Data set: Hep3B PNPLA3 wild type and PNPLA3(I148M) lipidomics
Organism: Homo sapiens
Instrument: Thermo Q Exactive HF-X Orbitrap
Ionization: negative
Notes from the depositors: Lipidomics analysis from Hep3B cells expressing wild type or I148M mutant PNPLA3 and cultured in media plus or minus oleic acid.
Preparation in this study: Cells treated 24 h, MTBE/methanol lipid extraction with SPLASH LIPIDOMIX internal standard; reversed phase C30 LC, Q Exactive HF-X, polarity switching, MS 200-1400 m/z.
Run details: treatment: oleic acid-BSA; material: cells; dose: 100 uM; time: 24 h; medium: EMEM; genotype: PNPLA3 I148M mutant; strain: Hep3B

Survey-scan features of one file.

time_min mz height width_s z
17.80 812.585 4.3e4 24 -
17.82 721.586 4.2e4 69 -
17.83 1105.767 9.4e4 5 1
17.83 1173.754 4.9e4 4 -
17.85 230.986 4.2e4 4 -
17.85 878.665 4.1e4 4 -
17.87 748.634 6.4e4 4 -
17.87 922.651 5.7e4 5 -
17.87 581.137 4.3e4 9 -
17.87 730.557 4.2e4 4 -
17.87 792.617 3.6e4 6 -
17.87 619.480 3.6e4 12 -
17.87 549.525 3.6e4 42 -
17.87 556.880 3.5e4 11 -
17.87 604.872 3.5e4 31 -
17.88 780.672 9.7e4 5 1
17.88 214.399 8.6e4 7 -
17.88 668.612 6.5e4 5 -
17.88 1334.243 5.4e4 4 1
17.88 228.963 5.1e4 4 -
17.88 694.294 5.0e4 5 -
17.88 1345.274 4.8e4 4 -
17.88 295.228 4.4e4 10 -
17.88 260.916 4.0e4 7 -
17.89 485.000 1.2e5 365 -
17.89 567.536 5.6e4 64 -
17.89 302.828 4.4e4 6 -
17.91 884.721 3.2e5 5 -
17.91 204.940 1.1e5 183 -
17.91 886.717 5.9e4 7 -
17.91 952.708 5.3e4 5 -
17.91 212.964 3.5e4 39 -
17.92 873.707 2.1e5 21 1
17.92 1030.873 4.0e4 8 -
17.96 234.929 8.7e4 171 -
17.99 722.667 5.3e4 5 -
17.99 790.655 5.0e4 5 -
17.99 875.714 4.0e4 22 -
17.99 1044.856 3.6e4 44 -
18.04 802.633 2.6e5 6 1
18.05 719.586 1.1e5 138 1
18.05 839.618 6.3e4 92 -
18.05 1443.932 3.5e4 15 -
18.06 896.636 2.8e5 7 1
18.06 964.624 1.3e5 7 1
18.06 1032.611 5.1e4 7 1
18.06 1100.599 4.8e4 7 -
18.08 859.589 2.1e5 150 1
18.08 720.651 1.5e5 6 1
18.08 788.639 1.3e5 6 1
18.10 523.509 1.9e5 153 1
18.10 249.035 3.6e4 12 -
18.11 236.930 1.5e5 191 -
18.11 708.652 1.0e5 6 -
18.11 776.639 8.1e4 6 -
18.11 1343.901 6.9e4 10 1
18.11 1039.902 4.2e4 7 1
18.11 1107.889 3.5e4 5 1
18.13 762.600 2.0e5 84 1
18.16 666.641 7.0e4 6 -
18.17 696.652 1.9e5 6 1
18.17 764.640 1.4e5 6 1
18.17 734.629 5.2e4 4 -
18.17 878.665 5.0e4 6 1
18.21 1369.917 2.8e5 10 1
18.21 1420.935 7.7e4 11 -
18.24 1391.898 4.6e4 11 1
18.24 1017.837 4.2e4 118 -
18.28 697.463 6.7e4 7 2
18.33 776.639 3.3e5 6 1
18.33 1445.947 1.8e5 12 1
18.33 698.623 6.5e4 6 1
18.33 1485.901 4.1e4 8 -
18.34 1417.914 9.8e4 9 1
18.34 1467.928 3.5e4 8 1
18.36 696.652 1.4e5 5 1
18.36 764.640 7.8e4 4 -
18.37 943.720 6.1e4 18 1
18.40 710.471 5.5e4 8 2
18.40 1511.917 3.8e4 9 -
18.42 706.673 1.0e5 5 1
18.42 248.889 5.1e4 16 -
18.43 1443.930 1.3e5 8 1
18.43 1065.811 8.9e4 6 1
18.45 1471.962 1.2e5 17 1
18.45 942.718 8.7e4 20 -
18.45 1384.936 5.3e4 14 1
18.45 1512.921 3.9e4 7 -
18.47 1039.795 2.2e5 6 1
18.48 887.723 2.0e5 23 1
18.48 842.666 1.2e5 6 1
18.48 538.528 1.0e5 75 -
18.48 748.683 4.9e4 5 -
18.48 955.710 3.8e4 16 -
18.49 1383.932 5.9e4 13 -
18.51 249.032 5.5e4 24 -
18.51 504.936 5.5e4 53 -
18.51 820.740 5.3e4 5 1
18.51 248.891 4.7e4 17 -
18.52 723.479 4.3e4 8 2
18.54 1469.943 7.3e4 18 1
18.55 1346.919 4.4e4 12 -
18.57 1409.949 9.8e4 10 1
18.57 874.692 4.9e4 25 -
18.57 846.756 3.6e4 8 1
18.58 748.646 1.4e5 5 1
18.62 848.675 6.5e4 22 -
18.62 917.706 6.1e4 34 -
18.62 1345.917 4.5e4 13 -
18.63 1371.932 3.1e5 11 1
18.63 537.525 2.3e5 110 -
18.63 743.633 3.7e4 96 -
18.65 790.655 3.2e5 6 1
18.65 712.638 7.3e4 5 -
18.65 890.686 6.8e4 26 1
18.66 1497.975 7.0e4 7 1
18.66 1393.914 5.4e4 13 1
18.66 739.658 4.4e4 7 -
18.66 688.957 3.5e4 83 -
18.67 1435.966 6.1e4 11 1
18.67 861.593 5.5e4 79 -
18.67 1374.942 5.2e4 9 -
18.67 1011.812 5.0e4 25 -
18.67 849.679 3.7e4 22 -
18.69 916.702 1.0e5 36 -
18.69 875.694 3.8e4 29 -
18.71 1419.930 2.0e5 10 1
18.71 1487.916 6.5e4 12 1
18.72 698.471 5.9e4 10 2
18.72 1623.890 4.0e4 5 -
18.72 985.795 3.7e4 17 1
18.74 1555.903 4.9e4 8 1
18.75 1012.816 4.1e4 26 -
18.77 736.585 1.2e5 126 -
18.78 1649.908 3.9e4 9 1
18.80 1445.946 3.2e5 10 1
18.80 1473.977 2.7e5 13 1
18.80 711.479 1.1e5 9 2
18.80 552.544 8.1e4 81 1
18.80 748.618 4.3e4 43 -
18.81 834.756 1.2e5 4 1
18.81 1513.934 1.0e5 9 1
18.81 737.581 8.6e4 133 -
18.81 1581.920 6.4e4 11 1
18.81 846.755 4.2e4 5 -
18.82 1495.961 5.4e4 8 1
18.82 840.621 4.4e4 52 1
18.84 629.443 4.7e4 31 -
18.84 712.483 3.7e4 10 -
18.85 856.680 1.2e5 7 1
18.85 249.030 5.5e4 23 -
18.87 713.620 9.6e4 61 -
18.87 473.282 7.8e4 64 -
18.89 1471.961 2.1e5 10 1
18.89 1539.950 7.2e4 9 1
18.89 717.611 3.5e4 47 -
18.90 735.582 2.3e5 156 -
18.90 1385.948 7.2e4 12 1
18.92 724.487 7.9e4 9 2
18.92 280.983 5.9e4 70 -
18.92 724.684 3.7e4 10 -
18.93 1607.935 4.6e4 13 1
18.96 1411.964 1.7e5 12 1
18.96 214.396 5.2e4 12 -
18.96 967.845 4.1e4 5 1
18.96 659.454 3.7e4 22 -
19.00 595.568 4.0e4 99 1
19.05 1437.981 1.6e5 9 1
19.05 738.583 5.0e4 11 -
19.06 551.541 2.0e5 93 -
19.06 1499.988 6.2e4 10 1
19.06 1396.932 4.4e4 15 -
19.08 1373.948 1.9e5 12 1
19.08 229.905 6.9e4 69 -
19.08 773.642 4.4e4 20 -
19.09 715.613 8.7e4 106 -
19.09 820.740 6.4e4 4 -
19.09 1489.933 5.0e4 12 1
19.11 1421.946 1.9e5 11 1
19.11 846.756 7.5e4 8 1
19.11 822.755 6.4e4 4 1
19.11 699.480 3.9e4 13 2
19.12 249.035 6.5e4 20 -
19.12 227.092 5.8e4 102 -
19.12 625.577 4.4e4 31 -
19.12 621.475 3.6e4 75 -
19.14 916.758 7.0e4 4 1
19.14 727.600 4.5e4 82 -
19.15 1583.934 7.7e4 9 -
19.15 369.337 3.6e4 19 -
19.17 293.176 2.9e5 186 -
19.17 1515.948 1.3e5 9 1
19.17 712.487 1.3e5 9 2
19.17 695.655 5.3e4 21 -
19.17 511.473 4.8e4 47 -
19.17 239.129 4.1e4 41 -
19.18 481.332 1.1e5 38 -
19.18 221.154 5.5e4 150 -
19.18 313.238 4.2e4 79 -
19.18 1651.923 4.1e4 9 -
